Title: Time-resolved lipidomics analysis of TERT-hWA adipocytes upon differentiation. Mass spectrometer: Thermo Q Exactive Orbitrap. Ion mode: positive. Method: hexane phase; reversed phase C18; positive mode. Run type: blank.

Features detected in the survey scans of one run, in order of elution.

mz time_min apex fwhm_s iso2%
284.2222 11.12 2.6e4 27 -
313.2354 11.12 2.6e4 22 -
567.4394 11.16 1.0e5 16 -
562.4845 11.16 8.8e4 13 -
590.5156 11.16 6.4e4 16 -
294.2643 11.16 2.7e4 14 -
265.1802 11.21 3.1e4 40 -
544.8936 11.21 2.9e4 46 -
328.3211 11.25 3.9e4 126 -
736.6098 11.25 3.8e4 16 -
722.5175 11.29 8.5e4 11 -
741.5653 11.29 4.2e4 16 -
311.1468 11.29 3.5e4 108 -
764.6394 11.29 3.0e4 13 -
283.2259 11.29 2.9e4 46 -
326.3421 11.29 2.8e4 16 -
392.3738 11.29 2.8e4 32 -
374.0633 11.34 2.0e5 509 -
590.3973 11.34 8.4e4 373 -
513.3713 11.34 5.3e4 113 -
450.3580 11.34 3.3e4 54 -
334.2227 11.34 3.0e4 38 -
541.4027 11.38 1.9e5 13 -
548.5050 11.38 1.6e5 16 -
644.4950 11.38 6.8e4 75 -
429.8437 11.38 3.0e4 46 -
319.2847 11.38 2.9e4 19 -
416.3738 11.43 1.5e5 129 -
643.4922 11.43 7.9e4 13 -
269.1361 11.43 4.7e4 116 -
738.6252 11.43 4.6e4 16 -
409.2719 11.43 3.7e4 48 -
385.2351 11.43 3.5e4 105 -
360.3111 11.43 3.2e4 30 -
415.1864 11.43 3.1e4 40 -
406.3296 11.43 2.8e4 35 -
536.8789 11.43 2.6e4 16 -
358.3319 11.43 2.6e4 32 -
422.3849 11.43 2.6e4 40 -
569.4550 11.47 6.8e4 16 -
